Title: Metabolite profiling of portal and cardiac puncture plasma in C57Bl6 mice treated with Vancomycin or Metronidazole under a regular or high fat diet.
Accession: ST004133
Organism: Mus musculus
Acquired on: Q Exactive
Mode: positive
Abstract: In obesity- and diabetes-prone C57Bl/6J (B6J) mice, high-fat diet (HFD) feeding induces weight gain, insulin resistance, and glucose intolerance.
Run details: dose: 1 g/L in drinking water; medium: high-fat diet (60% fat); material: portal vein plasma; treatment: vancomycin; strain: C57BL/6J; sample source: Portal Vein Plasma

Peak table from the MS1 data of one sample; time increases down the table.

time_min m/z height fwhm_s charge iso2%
7.00 195.137 4.5e5 4 - -
7.00 346.704 3.0e5 2 2 -
7.00 355.719 2.3e5 1 - -
7.00 362.017 3.4e5 2 - -
7.00 235.159 2.8e5 2 - -
7.00 640.289 1.7e5 3 - -
7.00 692.400 1.2e6 4 - -
7.00 391.281 2.5e5 36 - -
7.01 80.024 1.8e5 23 - -
7.01 203.222 1.6e5 11 - -
7.01 355.217 4.5e5 3 - -
7.01 229.201 1.9e5 7 - -
7.02 231.115 8.4e5 38 - -
7.02 693.403 3.1e5 4 1 -
7.02 135.101 2.6e5 35 - -
7.02 344.277 2.1e5 3 - -
7.02 128.070 1.7e5 20 - -
7.03 185.164 8.8e5 3 1 -
7.03 87.055 2.2e5 5 - -
7.04 102.127 2.7e6 4 - -
7.04 226.950 5.3e5 5 - -
7.04 217.103 4.0e5 5 1 -
7.04 173.200 3.1e5 23 - -
7.04 173.077 4.4e5 4 1 -
7.04 83.060 2.7e5 6 - -
7.04 130.108 2.6e5 12 - -
7.04 145.169 2.5e5 14 1 18
7.06 116.081 8.5e5 2 1 -
7.06 176.065 8.4e5 1 - -
7.06 143.153 4.2e5 24 - -
7.06 146.164 2.9e5 2 - -
7.06 214.140 1.7e5 2 - -
7.06 86.096 2.3e6 1 - -
7.06 160.107 8.1e5 3 1 -
7.06 103.130 1.8e5 23 - -
7.07 144.981 4.0e5 9 1 65
7.07 90.091 3.3e5 4 - -
7.07 111.055 1.7e5 7 - -
7.08 192.158 1.3e6 4 1 -
7.08 132.095 2.2e5 4 - -
7.08 140.999 2.9e5 22 - -
7.08 780.544 2.3e5 5 1 -
7.09 237.085 7.1e5 3 1 -
7.09 134.107 2.5e5 3 - -
7.09 397.127 1.7e5 4 - -
7.10 244.051 2.1e5 4 - -
7.10 329.140 4.3e5 3 1 -
7.10 312.038 3.3e5 5 1 -
7.10 482.216 2.5e5 3 1 -
7.10 173.127 2.2e5 3 - -
7.11 118.097 3.0e5 4 - -
7.11 126.054 1.8e5 22 - -
7.12 116.143 1.9e5 4 - -
7.15 797.646 2.5e5 5 1 -
7.17 799.661 1.4e6 6 - -
7.17 783.630 1.3e6 5 1 -
7.17 189.086 4.4e5 4 1 -
7.17 652.406 3.9e5 4 1 -
7.17 87.292 3.0e5 3 - -
7.17 87.291 2.0e5 2 - -
7.17 211.068 1.7e5 5 1 -
7.18 148.042 2.4e6 6 1 7
7.18 377.230 1.0e6 4 2 -
7.18 130.086 7.3e5 4 1 -
7.18 170.024 2.8e5 5 - -
7.18 102.054 1.7e5 5 - -
7.18 104.052 1.1e6 3 1 5
7.18 368.717 3.0e5 4 2 -
7.18 194.021 1.0e6 4 1 -
7.18 405.116 1.7e5 4 2 -
7.18 214.084 1.7e5 5 - -
7.19 736.426 7.2e5 4 1 -
7.19 771.630 4.8e5 5 1 -
7.19 302.194 2.7e5 4 1 -
7.19 755.599 1.7e5 5 - -
7.19 166.052 9.5e5 6 1 -
7.19 779.596 2.9e5 5 - -
7.19 344.226 1.9e5 4 - -
7.19 135.027 1.9e5 3 - -
7.21 757.614 2.5e6 4 1 -
7.21 316.246 2.1e5 3 1 -
7.21 273.088 8.3e5 3 1 5
7.21 188.034 2.0e5 5 - -
7.22 87.516 2.7e5 5 - -
7.22 87.515 1.7e5 2 - -
7.22 773.645 1.7e6 6 1 12
7.22 781.612 4.7e5 6 1 -
7.22 192.158 3.9e5 4 - -
7.22 746.619 2.9e5 5 - -
7.22 176.065 2.8e6 3 1 -
7.22 727.567 6.9e5 5 1 -
7.22 87.099 6.1e5 3 - -
7.22 329.140 3.3e5 3 - -
7.22 795.627 1.8e5 6 - -
7.23 397.127 1.7e5 3 - -
7.23 312.038 2.6e5 4 1 -
7.23 244.051 1.8e5 3 - -
7.24 745.615 6.1e5 4 - -
7.24 314.230 1.9e5 5 - -
7.26 729.584 2.7e6 5 1 -
7.26 133.104 2.3e6 2 - -
7.26 751.564 3.6e5 4 1 -
7.26 81.287 1.7e5 3 - -
7.26 123.091 6.2e5 2 - -
7.26 753.580 6.2e5 4 1 -
7.26 364.103 2.2e5 5 1 -
7.27 214.084 1.8e5 4 - -
7.27 102.127 2.1e6 3 - -
7.28 717.584 6.6e5 4 1 10
7.28 123.091 8.3e5 3 1 -
7.28 78.171 6.8e5 2 - -
7.29 165.113 1.7e5 22 - -
7.29 240.179 1.7e5 21 - -
7.30 116.106 8.1e5 1 - -
7.30 236.163 1.9e5 4 - -
7.31 343.283 2.2e5 5 2 -
7.31 171.148 2.0e6 3 - -
7.31 78.173 1.4e6 4 - -
7.31 78.171 9.7e5 4 - -
7.31 86.096 9.7e5 2 - -
7.31 78.284 5.8e5 4 - -
7.31 78.283 4.1e5 3 - -
7.31 443.294 3.9e5 3 1 -
7.31 741.523 2.5e5 3 1 13
7.32 184.072 9.6e5 13 - -
7.32 114.091 4.6e5 9 1 -
7.32 726.052 3.1e5 4 - -
7.32 77.949 2.2e5 3 - -
7.33 357.233 2.0e5 3 2 -
7.33 696.432 1.9e5 4 1 -
7.33 116.106 2.3e6 2 1 -
7.33 719.564 3.8e5 3 1 -
7.33 780.452 3.1e5 3 1 -
7.34 90.976 1.9e6 1 - -
7.34 399.243 1.2e6 3 2 -
7.34 303.099 1.7e5 2 - -
7.35 102.127 2.2e6 3 - -
7.35 158.963 1.8e6 1 - -
7.35 390.730 1.9e5 4 2 -
7.36 401.721 3.1e5 2 2 -
7.36 675.537 6.4e5 4 1 10
7.36 791.521 2.7e5 3 1 -
7.36 785.406 2.1e5 3 1 -
7.37 102.127 2.6e6 5 - -
7.37 711.535 1.5e6 2 1 10
7.37 723.535 1.5e6 4 1 -
7.37 793.537 9.5e5 3 1 11
7.37 779.521 3.6e5 2 1 -
7.37 718.543 1.8e5 1 2 -
7.37 80.615 1.6e5 6 - -
7.37 698.522 4.3e5 3 1 -
7.38 765.506 2.5e5 3 1 -
7.39 697.519 9.5e5 3 - -
7.39 232.114 5.7e5 3 - -
7.39 310.199 1.7e5 2 - -
7.39 122.080 1.6e5 2 - -
7.40 669.366 4.8e5 5 - -
7.40 668.864 1.6e6 6 1 -
7.40 737.353 7.8e5 6 - -
7.40 70.540 4.0e5 6 - -
7.41 135.002 7.1e5 6 - -
7.41 771.345 6.3e5 5 - -
7.41 600.878 6.4e5 5 - -
7.41 199.989 3.3e5 6 - -
7.41 101.003 3.1e5 7 - -
7.41 160.067 2.1e5 4 - -
7.41 304.057 2.1e5 3 - -
7.41 78.092 1.9e5 6 - -
7.42 736.851 2.4e6 6 1 -
7.42 236.070 1.5e6 7 - -
7.42 132.002 1.5e6 6 - -
7.42 295.940 1.2e6 6 - -
7.42 771.846 9.9e5 6 1 -
7.42 202.179 6.0e5 4 - -
7.42 635.372 3.4e5 4 - -
7.42 70.539 2.1e5 6 - -
7.42 105.042 6.1e5 7 - -
7.42 78.094 3.2e5 6 - -
7.43 500.903 8.2e5 6 - -
7.43 568.889 5.4e5 6 - -
7.43 703.358 5.1e5 5 - -
7.43 85.648 2.4e5 6 - -
7.43 157.083 2.0e5 2 - -
7.43 85.646 1.6e5 6 - -
7.43 294.930 2.6e5 5 - -
7.44 185.114 5.2e5 7 - -
7.44 270.976 2.4e5 6 - -
7.44 226.935 8.7e5 6 - -
7.44 296.941 4.1e5 7 - -
7.44 237.073 2.0e5 7 - -
7.44 226.941 1.8e6 6 - -
7.44 259.073 3.0e5 3 - -
7.44 226.925 2.3e5 5 - -
7.45 160.967 6.4e5 6 - -
7.45 146.092 2.6e5 2 - -
7.45 277.096 2.4e5 7 - -
7.45 608.461 2.2e5 2 - -
7.45 631.444 1.8e5 2 - -
7.45 92.980 5.5e5 7 - -
7.45 158.970 4.9e5 5 - -
